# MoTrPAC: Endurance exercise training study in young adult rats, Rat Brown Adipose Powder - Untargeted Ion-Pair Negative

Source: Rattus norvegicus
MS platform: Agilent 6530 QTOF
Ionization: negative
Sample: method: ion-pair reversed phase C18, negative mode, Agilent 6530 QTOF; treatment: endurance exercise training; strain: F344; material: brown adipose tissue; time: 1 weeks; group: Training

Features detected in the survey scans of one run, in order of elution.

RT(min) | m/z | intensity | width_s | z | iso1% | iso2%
5.08 | 1155.979 | 3.9e3 | 4 | - | - | -
5.08 | 373.992 | 2.3e3 | 68 | - | - | -
5.08 | 611.925 | 2.2e3 | 26 | - | - | -
5.10 | 966.001 | 7.3e3 | 4 | - | - | -
5.10 | 955.972 | 5.4e3 | 4 | - | - | -
5.10 | 982.998 | 4.9e3 | 4 | - | - | -
5.10 | 1062.019 | 4.0e3 | 6 | - | - | -
5.12 | 232.870 | 3.2e3 | 39 | - | - | -
5.15 | 334.977 | 2.6e3 | 24 | - | - | -
5.15 | 598.957 | 2.2e3 | 48 | - | - | -
5.15 | 202.988 | 2.1e3 | 35 | - | - | -
5.16 | 447.062 | 4.8e3 | 13 | 1 | 46 | -
5.16 | 517.142 | 3.6e3 | 7 | - | - | -
5.16 | 400.980 | 2.3e3 | 19 | - | - | -
5.18 | 525.006 | 4.1e3 | 9 | 1 | 48 | 27
5.18 | 477.991 | 2.1e3 | 7 | - | - | -
5.20 | 463.022 | 2.9e3 | 11 | - | - | -
5.20 | 480.882 | 2.1e3 | 45 | - | - | -
5.21 | 531.920 | 2.7e3 | 44 | - | - | -
5.21 | 349.939 | 2.2e3 | 67 | - | - | -
5.21 | 545.026 | 2.2e3 | 8 | - | - | -
5.21 | 274.104 | 2.0e3 | 5 | - | - | -
5.28 | 249.979 | 9.0e3 | 52 | - | - | -
5.28 | 593.951 | 2.2e3 | 35 | - | - | -
5.28 | 625.024 | 2.2e3 | 8 | - | - | -
5.30 | 467.035 | 7.9e3 | 9 | 1 | 19 | -
5.30 | 544.980 | 7.2e3 | 8 | 1 | 26 | 21
5.30 | 557.985 | 3.9e3 | 9 | - | - | -
5.30 | 579.972 | 2.6e3 | 9 | - | - | -
5.30 | 566.961 | 2.6e3 | 10 | - | - | -
5.30 | 560.994 | 2.4e3 | 9 | - | - | -
5.31 | 543.021 | 4.5e3 | 9 | - | - | -
5.31 | 891.114 | 4.5e3 | 7 | 1 | 34 | 26
5.31 | 549.038 | 2.2e3 | 8 | - | - | -
5.33 | 211.959 | 2.3e3 | 22 | - | - | -
5.35 | 679.194 | 1.1e4 | 6 | 1 | 29 | -
5.35 | 447.922 | 5.5e3 | 47 | - | - | -
5.35 | 586.934 | 2.2e3 | 40 | - | - | -
5.36 | 267.935 | 6.2e3 | 58 | - | - | -
5.36 | 367.916 | 3.7e3 | 59 | - | - | -
5.36 | 415.980 | 2.8e3 | 19 | - | - | -
5.38 | 415.063 | 5.8e3 | 5 | - | - | -
5.38 | 432.984 | 5.7e3 | 7 | 1 | 16 | -
5.38 | 491.049 | 3.1e3 | 5 | - | - | -
5.38 | 779.119 | 2.6e3 | 7 | - | - | -
5.38 | 497.066 | 2.3e3 | 5 | - | - | -
5.38 | 462.925 | 2.3e3 | 46 | - | - | -
5.38 | 445.991 | 2.0e3 | 6 | - | - | -
5.40 | 388.979 | 2.6e3 | 5 | - | - | -
5.40 | 472.977 | 2.1e3 | 6 | - | - | -
5.43 | 293.018 | 2.5e3 | 6 | - | - | -
5.45 | 375.020 | 2.6e3 | 9 | - | - | -
5.46 | 241.012 | 3.9e3 | 5 | - | - | -
5.46 | 250.974 | 2.5e3 | 6 | - | - | -
5.48 | 247.964 | 2.3e3 | 9 | - | - | -
5.51 | 841.247 | 2.5e3 | 12 | - | - | -
5.51 | 331.981 | 2.3e3 | 54 | - | - | -
5.51 | 201.958 | 2.3e3 | 52 | - | - | -
5.53 | 504.934 | 3.3e3 | 51 | - | - | -
5.55 | 437.044 | 3.3e3 | 6 | - | - | -
5.55 | 470.982 | 2.8e3 | 7 | - | - | -
5.55 | 503.945 | 2.7e3 | 10 | - | - | -
5.55 | 443.890 | 2.6e3 | 7 | 1 | 45 | -
5.55 | 585.943 | 2.2e3 | 9 | - | - | -
5.56 | 388.979 | 1.1e4 | 6 | - | - | -
5.56 | 371.007 | 7.5e3 | 6 | - | - | -
5.56 | 385.971 | 6.8e3 | 5 | - | - | -
5.56 | 645.051 | 6.6e3 | 5 | - | - | -
5.56 | 431.030 | 6.3e3 | 6 | - | - | -
5.56 | 386.978 | 5.1e3 | 5 | - | - | -
5.56 | 865.093 | 5.0e3 | 4 | - | - | -
5.56 | 403.981 | 4.9e3 | 6 | - | - | -
5.56 | 467.974 | 4.8e3 | 6 | 1 | 47 | -
5.56 | 621.976 | 4.7e3 | 5 | 1 | 52 | -
5.56 | 453.009 | 4.4e3 | 7 | - | - | -
5.56 | 603.003 | 4.0e3 | 5 | - | - | -
5.56 | 668.989 | 3.8e3 | 5 | 1 | 36 | -
5.56 | 1139.137 | 3.5e3 | 4 | - | - | -
5.56 | 859.076 | 3.2e3 | 4 | - | - | -
5.56 | 405.977 | 3.0e3 | 5 | - | - | -
5.56 | 651.069 | 2.9e3 | 4 | - | - | -
5.56 | 355.961 | 2.8e3 | 5 | - | - | -
5.56 | 410.953 | 2.7e3 | 6 | - | - | -
5.56 | 407.954 | 2.6e3 | 5 | - | - | -
5.56 | 624.986 | 2.5e3 | 4 | - | - | -
5.56 | 543.960 | 2.5e3 | 6 | - | - | -
5.56 | 896.021 | 2.5e3 | 4 | - | - | -
5.56 | 667.035 | 2.4e3 | 4 | - | - | -
5.56 | 366.923 | 2.1e3 | 49 | - | - | -
5.58 | 473.002 | 9.8e3 | 4 | - | - | -
5.58 | 390.977 | 5.6e3 | 4 | - | - | -
5.58 | 102.976 | 5.1e3 | 9 | - | - | -
5.58 | 214.989 | 4.1e3 | 5 | - | - | -
5.58 | 442.073 | 3.1e3 | 5 | - | - | -
5.58 | 747.050 | 3.0e3 | 4 | - | - | -
5.58 | 481.959 | 2.8e3 | 4 | - | - | -
5.58 | 345.956 | 2.2e3 | 5 | - | - | -
5.60 | 422.932 | 4.2e3 | 45 | - | - | -
5.60 | 103.921 | 3.5e3 | 10 | - | - | -
5.60 | 362.292 | 2.6e3 | 5 | - | - | -
5.61 | 189.957 | 4.8e3 | 78 | - | - | -
5.61 | 146.046 | 3.1e3 | 12 | - | - | -
5.61 | 433.178 | 3.0e3 | 5 | - | - | -
5.61 | 363.920 | 2.9e3 | 23 | - | - | -
5.61 | 465.065 | 2.4e3 | 6 | - | - | -
5.63 | 232.976 | 5.1e3 | 14 | - | - | -
5.63 | 479.914 | 3.9e3 | 6 | - | - | -
5.63 | 469.034 | 2.9e3 | 9 | - | - | -
5.65 | 363.974 | 7.8e3 | 12 | - | - | -
5.65 | 100.934 | 4.0e3 | 18 | - | - | -
5.65 | 317.969 | 3.8e3 | 12 | - | - | -
5.65 | 518.887 | 2.6e3 | 4 | - | - | -
5.65 | 370.954 | 2.4e3 | 12 | - | - | -
5.65 | 385.959 | 2.2e3 | 12 | - | - | -
5.66 | 449.974 | 1.0e4 | 8 | - | - | -
5.66 | 303.953 | 7.5e3 | 12 | 1 | 33 | 22
5.66 | 399.939 | 6.3e3 | 8 | 1 | 16 | -
5.66 | 288.951 | 4.4e3 | 6 | - | - | -
5.66 | 402.946 | 4.3e3 | 5 | - | - | -
5.66 | 342.925 | 4.2e3 | 5 | - | - | -
5.66 | 270.978 | 4.0e3 | 7 | - | - | -
5.66 | 451.008 | 3.4e3 | 8 | - | - | -
5.66 | 202.929 | 3.3e3 | 9 | - | - | -
5.66 | 424.928 | 3.2e3 | 7 | - | - | -
5.66 | 433.963 | 2.9e3 | 4 | - | - | -
5.66 | 431.962 | 2.9e3 | 6 | - | - | -
5.66 | 286.950 | 2.9e3 | 7 | - | - | -
5.66 | 273.942 | 2.4e3 | 8 | - | - | -
5.66 | 255.932 | 2.3e3 | 6 | - | - | -
5.66 | 598.944 | 2.2e3 | 4 | - | - | -
5.66 | 677.941 | 2.1e3 | 6 | - | - | -
5.66 | 377.988 | 2.1e3 | 11 | - | - | -
5.66 | 426.923 | 2.0e3 | 8 | - | - | -
5.68 | 132.924 | 8.2e3 | 19 | 1 | 14 | -
5.68 | 595.938 | 8.1e3 | 6 | 1 | 45 | -
5.68 | 369.008 | 6.9e3 | 7 | - | - | -
5.68 | 365.037 | 5.2e3 | 6 | - | - | -
5.68 | 384.974 | 4.9e3 | 7 | - | - | -
5.68 | 308.988 | 4.8e3 | 7 | - | - | -
5.68 | 135.030 | 4.7e3 | 8 | - | - | -
5.68 | 445.979 | 4.2e3 | 10 | - | - | -
5.68 | 251.017 | 3.5e3 | 7 | - | - | -
5.68 | 330.999 | 3.5e3 | 12 | - | - | -
5.68 | 189.005 | 3.3e3 | 6 | - | - | -
5.68 | 444.995 | 3.0e3 | 8 | - | - | -
5.68 | 255.012 | 2.8e3 | 8 | - | - | -
5.68 | 575.938 | 2.6e3 | 9 | - | - | -
5.68 | 83.014 | 2.6e3 | 6 | - | - | -
5.68 | 181.012 | 2.4e3 | 9 | - | - | -
5.68 | 580.977 | 2.0e3 | 11 | - | - | -
5.70 | 496.026 | 1.0e4 | 8 | 1 | 30 | 49
5.70 | 689.017 | 7.2e3 | 5 | 1 | 51 | 16
5.70 | 145.014 | 7.1e3 | 6 | - | - | -
5.70 | 175.024 | 6.7e3 | 6 | - | - | -
5.70 | 481.949 | 4.5e3 | 14 | - | - | -
5.70 | 593.949 | 3.9e3 | 9 | - | - | -
5.70 | 447.962 | 3.8e3 | 4 | - | - | -
5.70 | 85.030 | 3.8e3 | 6 | - | - | -
5.70 | 290.946 | 2.2e3 | 10 | - | - | -
5.70 | 115.004 | 2.1e3 | 6 | - | - | -
5.70 | 552.983 | 2.1e3 | 5 | - | - | -
5.70 | 466.976 | 2.0e3 | 7 | - | - | -
5.71 | 366.016 | 8.6e3 | 4 | 1 | 19 | -
5.71 | 111.009 | 6.2e3 | 6 | - | - | -
5.71 | 525.044 | 5.7e3 | 6 | 1 | 34 | -
5.71 | 593.032 | 5.7e3 | 6 | 1 | 32 | -
5.71 | 57.036 | 4.7e3 | 7 | - | - | -
5.71 | 115.921 | 4.2e3 | 20 | - | - | -
5.71 | 107.037 | 4.0e3 | 4 | - | - | -
5.71 | 523.031 | 4.0e3 | 5 | - | - | -
5.71 | 669.019 | 3.8e3 | 4 | 1 | 43 | -
5.71 | 516.006 | 3.2e3 | 6 | - | - | -
5.71 | 782.095 | 3.1e3 | 4 | - | - | -
5.71 | 413.002 | 2.7e3 | 13 | - | - | -
5.71 | 462.033 | 2.6e3 | 7 | - | - | -
5.71 | 771.017 | 2.6e3 | 4 | - | - | -
5.71 | 509.032 | 2.6e3 | 5 | - | - | -
5.73 | 141.017 | 8.3e3 | 12 | - | - | -
5.73 | 475.010 | 7.4e3 | 7 | - | - | -
5.73 | 589.106 | 5.6e3 | 7 | 1 | 27 | 60
5.73 | 521.046 | 5.3e3 | 8 | 1 | 31 | -
5.73 | 349.014 | 5.0e3 | 6 | - | - | -
5.73 | 312.096 | 4.4e3 | 6 | - | - | -
5.73 | 397.033 | 4.0e3 | 5 | - | - | -
5.73 | 575.020 | 4.0e3 | 7 | - | - | -
5.73 | 668.101 | 3.3e3 | 5 | - | - | -
5.73 | 124.008 | 3.2e3 | 10 | - | - | -
5.73 | 521.962 | 3.0e3 | 6 | - | - | -
5.73 | 117.929 | 3.0e3 | 22 | - | - | -
5.73 | 424.078 | 2.4e3 | 6 | - | - | -
5.73 | 578.028 | 2.3e3 | 7 | - | - | -
5.73 | 675.033 | 2.1e3 | 5 | - | - | -
5.73 | 437.046 | 2.1e3 | 7 | - | - | -
5.75 | 302.067 | 7.3e3 | 7 | - | - | -
5.75 | 399.029 | 7.0e3 | 7 | - | - | -
5.75 | 384.026 | 5.1e3 | 8 | 1 | 34 | -
5.75 | 557.014 | 3.1e3 | 7 | - | - | -
5.75 | 304.064 | 2.7e3 | 7 | - | - | -
5.75 | 352.980 | 2.6e3 | 12 | - | - | -
5.75 | 337.016 | 2.6e3 | 12 | - | - | -
5.75 | 481.030 | 2.3e3 | 6 | - | - | -
5.75 | 597.032 | 2.3e3 | 9 | - | - | -
5.75 | 510.970 | 2.2e3 | 11 | - | - | -
5.76 | 130.945 | 9.3e3 | 20 | - | - | -
5.76 | 464.033 | 3.5e3 | 7 | - | - | -
5.76 | 554.984 | 2.8e3 | 9 | - | - | -
5.76 | 471.105 | 2.4e3 | 6 | - | - | -
5.76 | 557.990 | 2.3e3 | 7 | - | - | -
5.76 | 555.993 | 2.2e3 | 5 | - | - | -
5.78 | 429.947 | 2.7e3 | 11 | - | - | -
5.80 | 236.972 | 3.1e3 | 8 | - | - | -
5.80 | 263.994 | 2.7e3 | 13 | - | - | -
5.80 | 381.013 | 2.1e3 | 4 | - | - | -
5.80 | 390.967 | 2.1e3 | 6 | - | - | -
5.80 | 292.992 | 2.1e3 | 16 | - | - | -
5.81 | 365.920 | 3.9e3 | 10 | 1 | 26 | -
5.83 | 158.940 | 8.9e3 | 10 | 1 | 20 | -
5.83 | 491.966 | 2.1e3 | 12 | - | - | -
5.85 | 251.975 | 4.4e3 | 12 | - | - | -
5.86 | 234.977 | 6.0e3 | 11 | - | - | -
5.86 | 367.916 | 2.3e3 | 8 | - | - | -
5.86 | 392.966 | 2.1e3 | 8 | - | - | -
5.88 | 102.977 | 7.4e3 | 10 | - | - | -
5.88 | 119.036 | 3.8e3 | 4 | - | - | -
5.88 | 321.964 | 3.4e3 | 5 | - | - | -
5.90 | 308.100 | 6.9e3 | 6 | 1 | 13 | -
5.91 | 554.150 | 5.3e3 | 4 | - | - | -
5.91 | 591.178 | 5.1e3 | 4 | - | - | -
5.91 | 437.071 | 4.4e3 | 4 | - | - | -
5.91 | 455.081 | 3.9e3 | 4 | - | - | -
5.93 | 483.980 | 4.4e3 | 5 | - | - | -
5.93 | 185.013 | 4.3e3 | 5 | - | - | -
5.93 | 365.003 | 3.5e3 | 5 | - | - | -
5.93 | 228.945 | 3.3e3 | 9 | - | - | -
5.93 | 466.969 | 2.6e3 | 9 | - | - | -
5.95 | 147.031 | 1.1e4 | 9 | - | - | -
5.95 | 209.031 | 1.0e4 | 8 | - | - | -
5.95 | 129.020 | 8.9e3 | 7 | - | - | -
5.95 | 87.010 | 8.7e3 | 8 | - | - | -
5.95 | 316.035 | 6.6e3 | 5 | - | - | -
5.95 | 857.700 | 5.7e3 | 4 | - | - | -
5.95 | 759.724 | 5.6e3 | 5 | - | - | -
5.95 | 401.058 | 3.6e3 | 7 | - | - | -
5.95 | 163.026 | 3.6e3 | 5 | - | - | -
5.95 | 383.048 | 2.9e3 | 5 | - | - | -
5.95 | 57.036 | 2.8e3 | 6 | - | - | -
5.95 | 406.076 | 2.6e3 | 7 | - | - | -
5.95 | 986.607 | 2.4e3 | 4 | - | - | -
5.95 | 484.091 | 2.4e3 | 4 | - | - | -
5.95 | 419.069 | 2.3e3 | 4 | - | - | -
5.95 | 971.643 | 2.2e3 | 4 | - | - | -
5.95 | 396.001 | 2.1e3 | 4 | - | - | -
5.96 | 888.631 | 9.7e3 | 4 | - | - | -
5.96 | 790.653 | 7.0e3 | 4 | - | - | -
5.96 | 680.045 | 6.7e3 | 5 | - | - | -
5.96 | 101.026 | 5.6e3 | 6 | - | - | -
5.96 | 737.741 | 4.8e3 | 4 | - | - | -
5.96 | 544.797 | 4.0e3 | 6 | - | - | -
5.96 | 285.024 | 3.5e3 | 7 | - | - | -
5.96 | 642.774 | 3.1e3 | 5 | - | - | -
5.96 | 196.951 | 2.9e3 | 5 | - | - | -
5.96 | 288.998 | 2.8e3 | 5 | - | - | -
5.96 | 276.862 | 2.5e3 | 4 | - | - | -
5.96 | 635.771 | 2.3e3 | 4 | - | - | -
5.96 | 546.795 | 2.0e3 | 6 | - | - | -
5.98 | 618.162 | 8.5e3 | 4 | - | - | -
5.98 | 446.821 | 6.7e3 | 6 | - | - | -
5.98 | 716.140 | 5.5e3 | 4 | - | - | -
5.98 | 586.855 | 5.0e3 | 4 | - | - | -
5.98 | 448.816 | 2.4e3 | 7 | - | - | -
5.98 | 608.838 | 2.2e3 | 4 | - | - | -
6.00 | 428.849 | 7.3e3 | 10 | - | - | -
6.00 | 510.860 | 5.8e3 | 4 | - | - | -
6.00 | 728.794 | 5.2e3 | 5 | - | - | -
6.00 | 198.919 | 4.3e3 | 10 | - | - | -
6.00 | 346.296 | 3.3e3 | 4 | - | - | -
6.00 | 836.098 | 3.2e3 | 4 | - | - | -
6.00 | 590.096 | 3.1e3 | 4 | - | - | -
6.00 | 319.828 | 3.1e3 | 3 | - | - | -
6.00 | 826.772 | 2.2e3 | 4 | - | - | -
6.00 | 974.652 | 2.1e3 | 6 | - | - | -
6.01 | 216.929 | 9.9e3 | 10 | - | - | -
6.01 | 842.736 | 8.2e3 | 6 | - | - | -
6.01 | 762.734 | 5.3e3 | 5 | - | - | -
6.01 | 322.826 | 4.0e3 | 5 | - | - | -
6.01 | 388.065 | 3.7e3 | 5 | - | - | -
6.01 | 800.004 | 3.4e3 | 8 | 1 | 23 | -
6.01 | 860.707 | 3.3e3 | 5 | - | - | -
6.01 | 882.690 | 2.8e3 | 6 | - | - | -
6.01 | 330.873 | 2.7e3 | 9 | - | - | -
6.01 | 320.825 | 2.6e3 | 4 | - | - | -
6.01 | 764.729 | 2.3e3 | 7 | - | - | -
6.01 | 980.667 | 2.2e3 | 5 | - | - | -
6.01 | 664.756 | 2.1e3 | 8 | - | - | -
6.03 | 646.783 | 6.5e3 | 7 | - | - | -
6.03 | 750.776 | 5.6e3 | 7 | - | - | -
6.03 | 962.696 | 4.0e3 | 6 | - | - | -
6.03 | 848.753 | 3.6e3 | 6 | - | - | -
6.03 | 290.088 | 2.6e3 | 4 | - | - | -
6.05 | 434.864 | 7.4e3 | 9 | - | - | -
6.05 | 864.718 | 6.3e3 | 6 | - | - | -
6.05 | 652.799 | 5.9e3 | 6 | - | - | -
6.05 | 457.013 | 4.1e3 | 10 | - | - | -
6.05 | 766.741 | 3.1e3 | 7 | - | - | -
6.05 | 460.007 | 2.4e3 | 8 | 1 | 34 | -
6.05 | 668.766 | 2.2e3 | 10 | - | - | -
6.06 | 955.972 | 1.0e4 | 21 | 1 | 21 | -
6.06 | 132.901 | 8.2e3 | 15 | - | - | -
6.06 | 456.011 | 8.1e3 | 15 | - | - | -
6.06 | 458.009 | 6.9e3 | 14 | - | - | -
6.06 | 99.926 | 3.8e3 | 16 | - | - | -
6.06 | 336.887 | 3.6e3 | 9 | - | - | -
6.06 | 548.808 | 3.3e3 | 8 | - | - | -
6.08 | 137.892 | 7.0e3 | 14 | - | - | -
6.08 | 611.145 | 3.2e3 | 16 | 1 | 31 | 19
6.08 | 138.891 | 2.1e3 | 6 | - | - | -
6.10 | 399.949 | 1.1e4 | 13 | 1 | 36 | -
6.10 | 554.823 | 2.8e3 | 9 | - | - | -
6.11 | 153.869 | 4.4e3 | 15 | - | - | -
6.13 | 70.947 | 1.0e4 | 17 | - | - | -
6.13 | 957.970 | 3.7e3 | 20 | - | - | -
6.15 | 270.797 | 2.3e3 | 14 | - | - | -
6.15 | 956.976 | 2.1e3 | 20 | - | - | -
6.16 | 401.946 | 8.0e3 | 13 | 1 | 31 | -
6.16 | 72.944 | 7.2e3 | 17 | - | - | -
6.18 | 436.943 | 4.1e3 | 13 | 1 | 45 | 68
6.18 | 155.866 | 3.5e3 | 14 | 1 | 17 | 30
6.21 | 403.943 | 2.0e3 | 12 | - | - | -
6.26 | 196.895 | 2.4e3 | 5 | - | - | -
6.30 | 356.999 | 5.5e3 | 8 | - | - | -
6.30 | 801.063 | 2.5e3 | 9 | - | - | -
6.31 | 217.003 | 8.5e3 | 5 | - | - | -
6.31 | 541.034 | 5.1e3 | 9 | 1 | 24 | -
6.31 | 116.929 | 4.9e3 | 5 | - | - | -
6.31 | 639.011 | 4.6e3 | 8 | 1 | 19 | -
6.31 | 299.007 | 4.5e3 | 5 | - | - | -
6.31 | 59.014 | 4.1e3 | 6 | - | - | -
6.31 | 341.025 | 3.8e3 | 5 | - | - | -
6.31 | 316.980 | 3.2e3 | 8 | - | - | -
6.31 | 476.958 | 3.0e3 | 8 | - | - | -
6.31 | 346.297 | 2.9e3 | 5 | - | - | -
6.31 | 381.009 | 2.8e3 | 4 | - | - | -
6.31 | 141.017 | 2.7e3 | 4 | - | - | -
6.31 | 439.097 | 2.5e3 | 5 | - | - | -
6.31 | 78.960 | 2.1e3 | 8 | - | - | -
6.33 | 378.982 | 5.5e3 | 9 | - | - | -
6.33 | 329.017 | 3.5e3 | 3 | - | - | -
6.33 | 660.994 | 2.2e3 | 8 | - | - | -
6.35 | 371.036 | 8.6e3 | 11 | - | - | -
6.36 | 310.044 | 3.5e3 | 8 | - | - | -
6.36 | 477.034 | 2.5e3 | 10 | - | - | -
6.36 | 483.049 | 2.1e3 | 5 | - | - | -
6.38 | 1010.026 | 6.5e3 | 8 | 1 | 32 | -
6.38 | 370.224 | 2.3e3 | 7 | - | - | -
6.41 | 406.317 | 3.9e3 | 8 | 1 | 31 | -
6.41 | 204.048 | 3.1e3 | 7 | - | - | -
6.43 | 313.052 | 1.0e4 | 8 | 1 | 11 | -
6.43 | 425.067 | 4.8e3 | 4 | - | - | -
6.43 | 325.008 | 3.0e3 | 7 | - | - | -
6.43 | 422.058 | 2.9e3 | 5 | - | - | -
6.45 | 277.024 | 8.1e3 | 6 | 1 | 10 | -
6.45 | 389.038 | 7.2e3 | 6 | - | - | -
6.45 | 346.991 | 6.4e3 | 4 | - | - | -
6.45 | 128.035 | 6.2e3 | 7 | - | - | -
6.45 | 531.063 | 3.9e3 | 7 | - | - | -
6.45 | 240.049 | 3.3e3 | 6 | - | - | -
6.45 | 437.021 | 3.1e3 | 6 | - | - | -
6.45 | 501.049 | 3.0e3 | 7 | - | - | -
6.45 | 395.055 | 2.7e3 | 5 | - | - | -
6.45 | 459.005 | 2.6e3 | 4 | - | - | -
6.46 | 247.014 | 9.5e3 | 7 | 1 | 15 | -
6.46 | 426.994 | 5.5e3 | 5 | - | - | -
6.46 | 171.027 | 5.2e3 | 9 | - | - | -
6.46 | 359.027 | 5.2e3 | 8 | - | - | -
6.46 | 314.981 | 4.1e3 | 6 | - | - | -
6.46 | 441.030 | 3.5e3 | 8 | - | - | -
6.46 | 320.997 | 3.0e3 | 9 | - | - | -
6.46 | 444.960 | 2.7e3 | 12 | - | - | -
6.46 | 448.976 | 2.6e3 | 5 | - | - | -
6.46 | 471.041 | 2.4e3 | 5 | - | - | -
6.46 | 428.995 | 2.3e3 | 5 | - | - | -
6.46 | 539.006 | 2.2e3 | 7 | - | - | -
6.48 | 204.965 | 5.5e3 | 10 | - | - | -
6.48 | 411.020 | 5.2e3 | 8 | - | - | -
6.48 | 336.964 | 3.5e3 | 7 | - | - | -
6.48 | 208.983 | 2.6e3 | 7 | - | - | -
6.48 | 264.903 | 2.4e3 | 8 | - | - | -
6.48 | 335.033 | 2.4e3 | 7 | - | - | -
6.48 | 450.975 | 2.1e3 | 10 | - | - | -
6.48 | 354.936 | 2.1e3 | 5 | - | - | -
6.50 | 329.017 | 6.6e3 | 8 | 1 | 25 | -
6.50 | 287.052 | 4.1e3 | 4 | - | - | -
6.50 | 111.020 | 3.3e3 | 6 | - | - | -
6.50 | 453.010 | 3.2e3 | 9 | - | - | -
6.50 | 371.003 | 3.0e3 | 9 | - | - | -
6.50 | 318.974 | 2.8e3 | 15 | - | - | -
6.50 | 418.966 | 2.8e3 | 9 | - | - | -
6.50 | 312.969 | 2.1e3 | 12 | - | - | -
6.51 | 341.023 | 5.6e3 | 14 | - | - | -
6.51 | 316.979 | 5.4e3 | 19 | - | - | -
